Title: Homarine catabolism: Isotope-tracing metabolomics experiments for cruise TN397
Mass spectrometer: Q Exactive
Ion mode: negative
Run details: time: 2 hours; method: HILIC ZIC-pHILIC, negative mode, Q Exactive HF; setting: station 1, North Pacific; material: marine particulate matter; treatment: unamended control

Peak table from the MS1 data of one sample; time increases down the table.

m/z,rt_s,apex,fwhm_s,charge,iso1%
121.0591,407,8.4e4,6,-,-
149.0824,407,8.2e4,12,-,-
230.1047,407,7.8e4,9,-,-
201.0887,407,7.6e4,7,-,-
138.9399,407,7.3e4,46,-,-
211.0734,407,7.3e4,14,-,-
146.0544,407,7.0e4,16,-,-
228.0885,407,6.8e4,8,-,-
143.0351,407,6.5e4,16,-,-
83.0433,407,6.4e4,12,-,-
111.9364,407,6.3e4,74,-,-
151.0505,407,6.2e4,11,-,-
227.1047,407,6.2e4,10,-,-
110.0713,407,5.8e4,10,-,-
178.0728,407,5.8e4,5,-,-
126.0662,407,5.8e4,6,-,-
191.0570,407,5.5e4,7,-,-
74.9926,407,5.4e4,8,-,-
164.0570,407,5.1e4,12,-,-
115.0754,408,2.5e5,112,-,-
72.9919,408,9.5e4,27,-,-
157.0114,408,7.0e4,36,-,-
176.0571,408,5.2e4,19,-,-
61.0015,409,2.7e5,12,-,-
170.9962,409,1.1e5,31,-,-
93.0003,409,4.6e4,7,-,-
152.0457,410,1.1e5,11,-,-
79.0290,410,1.0e5,43,-,-
154.9465,411,1.1e5,17,-,-
222.9696,411,7.0e4,8,-,-
146.0459,411,5.4e4,22,-,-
172.9573,412,3.6e5,58,-,-
293.1763,413,6.8e4,16,-,-
124.9904,415,5.6e5,29,-,-
76.9868,415,5.2e5,4,-,-
135.0303,415,1.9e5,22,-,-
210.0783,415,7.6e4,17,-,-
100.0029,415,7.0e4,48,-,-
176.0823,415,6.9e4,16,-,-
96.0192,415,5.9e4,5,-,-
248.7665,415,5.7e4,6,-,-
93.0447,415,5.7e4,5,-,-
114.0550,415,5.7e4,18,-,-
94.0400,416,1.3e5,6,-,-
203.0933,416,7.7e4,7,-,-
61.0166,418,6.3e5,10,-,-
238.1277,418,6.2e4,13,-,-
208.1101,419,8.3e4,5,-,-
162.0414,421,1.8e5,33,-,-
79.9562,421,5.5e4,16,-,-
61.0270,423,1.0e5,29,-,-
61.2216,423,5.3e4,9,-,-
336.3275,425,5.3e4,6,-,-
66.0085,426,5.7e5,5,-,-
110.0237,426,8.1e4,11,-,-
83.0432,426,6.2e4,9,-,-
193.0726,426,6.0e4,11,-,-
122.0713,427,9.0e4,37,-,-
96.0192,427,5.5e4,7,-,-
211.9118,428,6.6e4,6,-,-
116.0343,428,6.0e4,30,-,-
80.0106,429,5.3e4,9,-,-
115.0025,429,5.2e4,9,-,-
94.9307,429,5.0e4,5,-,-
154.0865,432,8.5e4,56,-,-
96.0444,432,6.2e4,28,-,-
100.9845,433,9.3e4,78,-,-
117.0910,433,4.7e4,6,-,-
97.0396,434,6.2e5,6,-,-
135.0667,434,6.1e5,4,-,-
175.0618,434,5.5e5,4,-,-
108.0556,434,5.3e5,5,-,-
93.0083,434,5.1e5,6,-,-
108.0192,434,4.9e5,6,-,-
84.0192,434,4.7e5,5,-,-
96.9590,434,4.3e5,13,-,-
186.0778,434,4.2e5,6,-,-
121.0397,434,4.2e5,5,-,-
173.0826,434,4.1e5,4,-,-
177.0776,434,4.1e5,4,-,-
146.0714,434,4.1e5,4,-,-
162.0665,434,4.0e5,5,-,-
172.0621,434,3.6e5,5,-,-
149.0460,434,3.6e5,4,-,-
134.0714,434,3.5e5,5,-,-
160.0620,434,3.4e5,4,-,-
225.0891,434,3.1e5,5,-,-
119.0241,434,3.1e5,5,-,-
98.0236,434,3.0e5,42,-,-
116.0243,434,2.9e5,14,-,-
112.0396,434,2.9e5,3,-,-
125.0346,434,2.8e5,5,-,-
200.0937,434,2.8e5,3,-,-
189.0776,434,2.8e5,5,-,-
94.0399,434,2.8e5,7,-,-
161.0825,434,2.7e5,5,-,-
112.0505,434,2.6e5,4,-,-
161.0460,434,2.6e5,4,-,-
162.0777,434,2.6e5,5,-,-
202.0729,434,2.5e5,5,-,-
135.0554,434,2.5e5,4,-,-
187.0619,434,2.5e5,6,-,-
198.0781,434,2.4e5,13,-,-
137.0347,434,2.4e5,11,-,-
89.0134,434,2.3e5,8,-,-
160.0509,434,2.2e5,4,-,-
174.0778,434,2.2e5,4,-,-
190.0728,434,2.2e5,6,-,-
94.0287,434,2.1e5,10,-,-
133.0398,434,1.9e5,5,-,-
119.0604,434,1.9e5,6,-,-
146.0350,434,1.9e5,4,-,-
104.0243,434,1.8e5,10,-,-
151.0617,434,1.8e5,5,-,-
158.0463,434,1.6e5,5,-,-
140.0456,434,1.6e5,6,-,-
173.0462,434,1.6e5,13,-,-
201.0778,434,1.5e5,7,-,-
95.0603,434,1.4e5,17,-,-
87.0188,434,1.3e5,24,-,-
80.0242,434,1.3e5,5,-,-
187.0730,434,1.3e5,6,-,-
115.0502,434,1.3e5,5,-,-
85.0396,434,1.3e5,13,-,-
123.0189,434,1.2e5,11,-,-
156.0559,434,1.2e5,19,-,-
147.0556,434,1.1e5,5,-,-
101.0345,434,1.0e5,16,-,-
110.0237,434,9.4e4,5,-,-
84.0079,435,2.3e5,211,-,-
88.0029,435,1.1e5,30,-,-
63.9994,435,1.1e5,184,-,-
71.0126,436,9.7e4,5,-,-
96.9837,437,1.6e5,102,-,-
124.0898,437,7.5e4,30,-,-
228.0698,437,5.5e4,5,-,-
80.9535,438,1.3e5,10,-,-
61.0359,439,1.6e5,16,-,-
61.0175,440,4.3e5,11,-,-
80.8773,441,1.8e5,42,-,-
292.0049,441,1.2e5,22,-,-
61.0271,442,1.2e5,18,-,-
78.9542,442,1.0e5,26,-,-
332.8597,442,6.7e4,9,-,-
115.0390,442,1.1e5,15,-,-
168.0494,443,1.5e5,108,-,-
235.1214,443,7.2e4,5,-,-
61.9982,444,1.8e5,38,-,-
303.6814,444,9.5e4,54,-,-
77.9684,444,8.8e4,54,-,-
174.9060,444,5.0e4,8,-,-
218.8959,445,5.1e4,6,-,-
76.9869,446,5.7e5,4,-,-
76.0029,446,1.6e5,29,-,-
93.0446,446,8.3e4,10,-,-
84.0442,446,6.0e4,7,-,-
135.9701,447,5.0e4,7,-,-
80.9290,448,1.1e5,40,-,-
213.0890,448,9.7e4,15,-,-
78.9307,448,9.6e4,46,-,-
78.9657,448,8.8e4,5,-,-
63.9994,449,1.2e5,21,-,-
237.9094,449,1.1e5,16,-,-
148.0620,450,1.1e5,6,-,-
123.0666,450,1.0e5,18,-,-
108.0386,450,8.4e4,15,-,-
199.0734,450,6.4e4,6,-,-
183.0670,451,6.2e4,6,-,-
173.0461,452,1.2e5,25,-,-
119.0604,452,1.2e5,16,-,-
233.9135,452,1.1e5,13,-,-
216.0888,452,9.4e4,10,-,-
142.0401,452,6.8e4,14,-,-
122.0713,452,6.6e4,8,-,-
255.8816,452,6.3e4,8,-,-
235.9114,453,1.8e5,17,-,-
138.0188,453,8.2e4,19,-,-
101.0345,453,7.7e4,9,-,-
71.0127,454,1.3e5,20,-,-
61.1154,454,3.3e5,20,-,-
80.9294,454,1.0e5,28,-,-
80.7275,454,6.5e4,6,-,-
134.0714,456,2.6e5,8,-,-
161.0826,456,1.9e5,11,-,-
200.0937,456,1.6e5,13,-,-
114.0186,456,1.5e5,41,-,-
146.0351,456,1.4e5,16,-,-
202.0731,456,1.3e5,17,-,-
164.0458,456,1.3e5,11,-,-
184.0623,456,1.2e5,16,-,-
96.0080,456,1.2e5,19,-,-
72.9919,456,1.1e5,11,-,-
301.6836,456,9.7e4,23,-,-
133.0591,456,9.2e4,16,-,-
137.0459,456,8.7e4,21,-,-
95.0603,456,8.4e4,8,-,-
123.0190,456,8.1e4,17,-,-
191.0933,456,7.6e4,12,-,-
158.0464,456,7.5e4,15,-,-
79.0995,456,6.3e4,8,-,-
